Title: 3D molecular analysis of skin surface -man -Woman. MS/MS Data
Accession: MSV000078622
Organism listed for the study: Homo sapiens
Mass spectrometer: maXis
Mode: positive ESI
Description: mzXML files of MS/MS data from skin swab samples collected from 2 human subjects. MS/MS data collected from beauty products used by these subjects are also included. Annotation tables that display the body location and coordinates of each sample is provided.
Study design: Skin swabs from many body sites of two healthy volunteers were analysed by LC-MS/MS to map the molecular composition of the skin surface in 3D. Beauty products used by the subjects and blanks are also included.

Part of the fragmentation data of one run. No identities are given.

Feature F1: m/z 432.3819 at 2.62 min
strong (>30%): 415.252
medium (5-30%): 133.086 134.089 177.109 212.164 235.000 265.177 272.130 293.897 306.009 309.189 314.897 347.402 357.013 358.104 363.976 370.986 372.234 399.057 415.293 416.252 424.101

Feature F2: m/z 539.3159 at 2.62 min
strong (>30%): 189.009 197.056 219.103 234.088 256.043 261.300 301.032 307.110 325.086 326.167 360.042 365.964 384.759 421.912 423.168 474.013 479.261 483.202 493.182 500.980 507.499 535.293

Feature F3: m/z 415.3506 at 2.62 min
strong (>30%): 133.085 134.063 143.018 159.905 177.112 222.141 227.103 232.014 235.998 251.084 283.174 295.191 303.242 327.196 327.235 337.088 347.843 363.930 372.217 373.135 399.164 415.350

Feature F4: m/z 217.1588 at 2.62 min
strong (>30%): 80.059 123.076 142.053 143.945 154.119 155.131 156.104 158.923 159.966 173.086 175.066 183.096 187.928 189.094 197.112 215.121

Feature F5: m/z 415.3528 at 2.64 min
strong (>30%): 123.044 133.086 143.104 177.043 177.109 189.004 209.014 229.068 234.101 263.111 267.057 281.980 285.926 297.823 310.155 327.207 381.845 397.278 413.074 413.179 413.219 413.260

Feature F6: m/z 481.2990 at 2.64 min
strong (>30%): 137.060 151.073 205.063 224.097 248.145 264.067 265.100 283.101 295.120 297.109 315.121 319.020 394.934 398.243 417.246 419.203 437.124 438.127 441.077 451.230 463.160 479.209

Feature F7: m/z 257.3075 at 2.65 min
strong (>30%): 115.045 115.979 139.969 142.056 162.972 218.953 220.049 227.130 228.055 238.057 244.961
medium (5-30%): 219.035 255.123

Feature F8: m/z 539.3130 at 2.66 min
strong (>30%): 224.985 232.050 255.114 310.075 318.818 356.134 360.375 391.246 424.032 425.940 427.082 429.520 436.110 449.027 480.294 480.489 503.407 507.495 507.536 512.974 535.239 536.335

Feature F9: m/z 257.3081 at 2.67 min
strong (>30%): 119.044 167.072 175.095 203.104 215.195 220.082 236.987 239.083 239.142 255.123
medium (5-30%): 171.139 199.095 202.065 257.312

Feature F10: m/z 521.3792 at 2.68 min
strong (>30%): 150.966 195.067 211.105 238.051 241.152 266.966 277.086 293.175 305.050 314.968 345.177 377.159 408.425 421.181 444.091 446.080 469.692 472.559 502.099 505.471 518.949 519.357

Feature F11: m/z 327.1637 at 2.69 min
strong (>30%): 123.116 147.045 149.063 163.046 165.161 175.044 177.054 199.120 206.053 206.994 221.984 222.969 223.165 237.925 244.999 258.093 265.139 267.155 285.274 289.287 294.212 303.280

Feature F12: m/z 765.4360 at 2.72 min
strong (>30%): 126.882 135.037 275.083 278.951 290.005 309.038 324.058 404.437 440.137 441.378 447.919 477.133 539.199 543.176 575.182 578.168 593.194 603.202 630.694 645.010 672.138 682.250

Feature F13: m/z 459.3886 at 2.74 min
strong (>30%): 133.083 163.071 174.080 178.114 221.113 229.072 270.227 291.800 317.129 351.005 354.218 366.055 371.224 387.105 391.006 391.116 394.116 400.163 415.236 417.193 418.116 444.112

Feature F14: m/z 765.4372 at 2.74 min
strong (>30%): 246.003 266.108 289.968 330.006 397.136 453.071 500.202 526.117 566.089 581.181 585.733 590.534 592.039 601.193 613.000 615.185 670.092 670.174 677.576 678.052 762.891 763.034

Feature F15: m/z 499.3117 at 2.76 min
strong (>30%): 151.051 153.157 168.071 181.050 232.906 250.061 278.084 280.145 303.110 307.163 317.168 327.128 339.211 351.072 359.763 360.069 366.116 368.049 405.210 410.111 424.135 487.670

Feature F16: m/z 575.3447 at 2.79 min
strong (>30%): 114.086 216.077 241.038 249.108 287.051 291.110 302.093 305.039 336.055 343.168 371.212 398.842 411.284 417.168 475.205 478.133 484.029 496.169 496.830 527.025 530.782 548.061

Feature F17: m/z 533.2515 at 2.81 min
strong (>30%): 106.040 123.043 137.019 157.129 224.085 234.929 240.862 273.024 281.128 295.133 325.176 337.048 395.132 419.146 469.937 498.485
medium (5-30%): 123.112 150.121 439.035 489.116

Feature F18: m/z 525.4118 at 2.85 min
strong (>30%): 91.075 131.090 132.057 141.078 181.055 186.069 213.127 217.070 219.101 267.158 281.128 283.144 348.876 401.438 407.179 417.164 429.070 438.815 452.131 482.289 522.290 523.245

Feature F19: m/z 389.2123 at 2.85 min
strong (>30%): 109.026 127.965 148.073 149.026 163.035 167.064 173.034 191.061 196.981 246.065 265.171 269.142 281.038 285.102 310.043 321.135 323.223 327.106 334.055 352.707 359.099 373.201

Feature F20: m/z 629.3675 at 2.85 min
strong (>30%): 205.094 223.046 267.106 300.128 303.121 365.148 371.100 389.117 423.712 431.133 433.015 471.128 475.153 476.056 491.054 505.176 538.147 574.204 584.130 599.235 612.188 626.109

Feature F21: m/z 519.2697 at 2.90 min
strong (>30%): 138.985 162.972 175.079 176.007 181.054 193.985 237.005 249.042 259.993 281.141 290.052 292.997 339.126 357.047 379.004 389.096 397.988 408.062 412.237 413.264 480.490 517.214

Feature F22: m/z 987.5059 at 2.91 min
strong (>30%): 505.131 506.134
medium (5-30%): 161.909 162.031 191.121 365.085 393.125 410.937 487.195 490.001 502.126 504.165 507.134 513.167 605.226 727.114 737.263 766.654 778.056 887.579 895.618 939.145

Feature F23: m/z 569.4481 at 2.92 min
strong (>30%): 187.072 209.071 210.252 237.002 238.966 248.964 249.102 367.114 414.895 416.019 417.046 424.065 426.128 434.208 446.080 481.271 491.142 511.091 524.411 537.131 558.144 565.956

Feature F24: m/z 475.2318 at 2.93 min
strong (>30%): 173.060 211.078 249.171 274.133 278.064 279.150 290.089 291.032 297.143 297.171 298.173 307.149 311.007 313.151 413.264 431.410 434.772 439.302 472.317 473.156 473.204 473.260

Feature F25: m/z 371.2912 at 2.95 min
strong (>30%): 133.100 328.356 346.268 369.220 369.259
medium (5-30%): 131.003 194.956 202.051 225.140 249.117 256.995 261.056 278.021 282.136 288.157 296.228 331.058 337.099 345.128 351.226 352.053 357.058

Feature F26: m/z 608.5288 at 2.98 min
strong (>30%): 166.090 181.053 261.024 261.143 309.199 365.195 505.024 508.109 527.007 535.431 572.117 591.362 592.365 605.224
medium (5-30%): 248.001 295.818 355.136 368.213 447.115 505.207 549.179 562.685

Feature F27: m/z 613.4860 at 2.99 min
strong (>30%): 110.977 127.059 137.026 219.100 221.045 263.986 283.087 310.082 316.148 337.114 353.208 364.078 370.251 435.121 437.852 458.040 471.297 472.079 492.356 587.708 595.224 610.294

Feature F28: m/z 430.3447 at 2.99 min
strong (>30%): 115.038 123.116 144.906 159.066 164.089 176.089 177.011 216.122 216.926 235.018 235.131 243.140 263.101 265.988 266.060 297.068 298.197 313.201 316.700 344.068 347.098 419.932

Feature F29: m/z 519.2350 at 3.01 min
strong (>30%): 145.060 146.058 172.051 181.012 201.056 220.788 265.087 267.106 267.154 289.006 348.148 356.916 363.266 387.241 421.704 433.040 457.056 489.486 498.490 501.112 516.190 516.739

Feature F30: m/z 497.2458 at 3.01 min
strong (>30%): 181.049
medium (5-30%): 87.090 97.029 108.019 137.061 140.045 153.053 173.060 177.096 182.052 183.115 196.951 200.056 206.087 215.186 272.098 305.116 325.083 341.056 343.100 344.105 495.284

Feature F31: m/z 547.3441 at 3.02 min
strong (>30%): 160.003 181.012 188.072 211.052 247.065 271.091 273.096 301.035 345.165 369.124 371.136 377.321 452.177 471.301 476.112 484.060 484.686 502.219 544.201 544.619 544.713 545.178

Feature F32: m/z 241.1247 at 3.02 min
strong (>30%): 111.118 159.081 160.046 163.114 173.008 177.112 177.165 181.045 195.014 199.963 202.974 204.095 206.095 216.033 216.106 221.104 223.129 239.089

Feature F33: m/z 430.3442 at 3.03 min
strong (>30%): 99.044 102.095 115.038 155.064 159.073 216.122 243.990 267.157 268.157 295.147 312.799 320.055 329.066 338.390 340.108 350.058 370.136 378.230 382.989 410.062 415.220 428.196

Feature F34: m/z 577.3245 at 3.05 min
strong (>30%): 212.164 235.051 241.072 243.106 247.973 315.077 325.087 336.135 336.318 359.061 367.114 417.160 434.242 441.131 482.026 483.089 516.567 535.082 542.341 549.254 561.200 574.127

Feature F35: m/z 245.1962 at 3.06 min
strong (>30%): 97.103 120.093 125.091 130.967 141.087 143.077 153.093 171.098 179.016 182.125 183.093 189.115 190.135 191.044 201.138 205.938 209.014 209.109 214.090 222.999 226.225 227.127

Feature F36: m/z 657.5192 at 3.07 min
strong (>30%): 157.082 161.060 197.079 203.116 247.052 285.058 285.112 303.020 307.114 339.096 351.143 373.182 394.657 415.143 507.074 512.861 530.173 574.757 601.473 621.279 639.312 645.520

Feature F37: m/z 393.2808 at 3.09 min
strong (>30%): 139.147 149.023 153.063 158.995 164.083 167.070 189.080 209.042 217.066 300.072 307.131 310.011 310.088 315.161 319.034 319.108 329.182 345.098 351.112 355.132 357.818 383.074

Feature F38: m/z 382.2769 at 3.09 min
strong (>30%): 80.029 187.107 247.052 249.054 264.141 265.226 275.155 307.009 326.102 335.169 345.191 350.114 361.251 362.190 365.183 367.221 371.201 372.678 380.105 380.140
medium (5-30%): 374.424 380.198

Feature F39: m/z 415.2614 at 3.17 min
strong (>30%): 131.046 151.149 189.097 191.127 205.082 215.095 217.083 221.098 227.060 234.089 235.103 245.070 247.093 304.070 311.134 324.101 330.107 355.110 359.084 372.087 392.207 401.174

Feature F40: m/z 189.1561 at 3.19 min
strong (>30%): 101.958 106.936 125.096 131.964 133.116 142.101 143.106 149.965 153.095 162.972 163.089 170.011 170.125 170.980 171.099 172.101
medium (5-30%): 126.916 155.002 159.885

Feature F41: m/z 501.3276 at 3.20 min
strong (>30%): 137.062 141.047 210.160 268.112 324.126 324.861 329.139 359.160 363.881 365.032 408.087 409.346 415.719 438.340 441.303 451.142 458.125 475.167 477.051 481.154 483.268 499.152

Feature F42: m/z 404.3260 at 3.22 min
strong (>30%): 112.986 121.093 166.091 168.019 181.055 205.157 215.125 267.080 311.109 344.914 351.203 362.141 370.194 371.136 375.180 377.333 385.755 395.227 395.726 395.752 396.732 402.156

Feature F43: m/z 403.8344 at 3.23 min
strong (>30%): 127.116 143.077 144.961 175.002 210.120 225.087 271.983 288.134 299.084 303.020 307.166 316.980 352.191 362.095 367.160 370.193 373.220 376.020 385.114 395.228 395.726 401.258

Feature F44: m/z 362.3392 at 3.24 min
strong (>30%): 155.113 167.069 197.126 239.952 326.228 327.232 343.198
medium (5-30%): 109.099 119.083 123.006 203.178 208.858 216.091 240.029 251.213 256.129 301.084 315.116 317.083 329.103 330.100 339.177

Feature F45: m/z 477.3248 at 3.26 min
strong (>30%): 100.112 130.073 133.015 133.065 134.068 181.049 211.061 249.165 264.116 269.096 291.110 297.149 298.163 309.115 321.136 339.159 340.174 350.073 363.016 364.162 405.186 411.086

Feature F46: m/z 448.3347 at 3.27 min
strong (>30%): 160.969 212.022 227.124 232.035 242.975 269.135 289.954 297.184 323.224 342.885 347.046 357.017 366.661 375.225 380.361 386.040 387.096 402.024 418.128 419.162 424.236 437.720

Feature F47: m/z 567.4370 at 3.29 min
strong (>30%): 121.854 159.073 163.114 200.067 221.154 249.092 252.126 276.977 301.087 315.119 343.117 355.117 381.942 414.102 414.199 414.948 470.515 521.169 556.301 557.318 564.291 564.812

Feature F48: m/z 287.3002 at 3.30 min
strong (>30%): 184.171
medium (5-30%): 109.103 111.080 156.111 171.136 185.174 185.191 196.094 196.900 199.005 207.042 209.157 212.057 216.984 242.055 249.108 271.114 285.136 285.267

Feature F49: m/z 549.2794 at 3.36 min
strong (>30%): 204.035 211.133 214.116 238.954 278.237 317.189 318.874 319.095 331.116 344.105 355.111 367.015 442.825 448.112 458.866 490.098 502.068 519.506 526.678 526.986 527.976 547.287

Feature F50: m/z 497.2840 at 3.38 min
strong (>30%): 140.071 151.036 185.077 295.083 313.094 321.758 330.088 411.102 431.092 455.534
medium (5-30%): 125.055 127.109 152.043 184.098 207.902 211.081 259.005 279.146 314.092 428.122 435.212 495.190

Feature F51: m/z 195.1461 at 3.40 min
strong (>30%): 103.052 149.060 168.053 169.158 172.979 190.959 193.124 193.154
medium (5-30%): 165.074

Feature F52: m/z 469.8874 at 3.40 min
strong (>30%): 165.061 178.973 181.117 192.080 199.123 206.867 254.139 267.112 275.122 285.139 298.152 349.671 361.251 367.019 369.183 384.037 415.175 431.244 450.275 462.267 467.230 468.261

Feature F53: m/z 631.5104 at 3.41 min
strong (>30%): 153.053 165.087 177.059 181.050 262.975 311.119 312.264 373.854 408.082 457.286 460.158 483.149 492.841 538.063 542.100 569.127 597.186 598.567 622.860 623.359 628.885 629.763

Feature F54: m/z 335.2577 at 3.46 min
strong (>30%): 80.923 104.919 110.979 161.070 164.066 173.039 192.919 232.080 246.977 247.011 249.843 260.176 273.099 273.198 274.915 315.744 317.206 319.201 324.169 329.193 332.863 333.170

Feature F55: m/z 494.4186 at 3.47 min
strong (>30%): 132.117 133.083 145.012 177.111 185.083 199.123 221.138 237.100 243.146 265.161 278.944 281.102 311.074 331.207 371.140 372.010 375.218 403.314 447.182 459.280 465.183 483.802

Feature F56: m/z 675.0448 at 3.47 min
strong (>30%): 133.084 170.034 205.046 249.143 319.173 329.103 371.140 399.113 438.244 443.089 443.173 465.162 480.957 491.491 508.154 527.085 545.028 548.666 552.467 582.117 634.557 673.258

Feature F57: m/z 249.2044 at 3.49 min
strong (>30%): 105.035 115.958 129.896 146.969 155.002 159.043 170.123 189.050 193.052 207.050 221.113 223.136 229.210 242.948 247.123
medium (5-30%): 247.259

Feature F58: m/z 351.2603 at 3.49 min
strong (>30%): 103.908 176.081 178.061 178.901 190.039 206.948 207.756 235.093 236.087 249.077 261.059 262.943 279.130 293.168 297.150 301.001 302.951 305.105 326.951 339.133 349.148 349.194

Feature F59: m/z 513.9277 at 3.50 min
strong (>30%): 133.088 173.071 173.126 177.108 192.008 199.125 206.090 221.135 238.094 243.152 270.944 287.177 309.189 315.116 428.259 444.233 459.830 472.282 505.274 510.301 511.248 511.843

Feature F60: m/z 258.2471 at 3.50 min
strong (>30%): 100.930 113.041 113.961 142.975 147.080 152.835 155.032 183.015 197.037 198.041 198.097 198.186 203.774 225.102 238.045 239.129 239.151 243.159 256.119 256.202 256.268 258.244

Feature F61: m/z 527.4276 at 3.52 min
strong (>30%): 181.050 183.053 272.022 282.043 291.144 323.220 339.074 343.102 361.130 386.099 397.246 436.059 442.653 442.980 447.274 477.276 487.186 518.998 524.607 524.830 525.346 525.815

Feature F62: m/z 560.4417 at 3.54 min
strong (>30%): 547.273 557.837 558.332
medium (5-30%): 173.062 181.050 211.121 267.105 271.090 293.133 314.078 416.205 454.999 499.778 526.732 542.317 549.312 549.816 549.841 550.317 554.226 558.779 558.829

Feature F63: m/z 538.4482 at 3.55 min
strong (>30%): 93.947 95.086 133.085 151.034 199.117 199.182 222.135 243.152 265.162 367.262 376.127 377.850 386.063 395.218 446.037 459.966 467.799 498.498 501.488 507.548 530.236 535.815
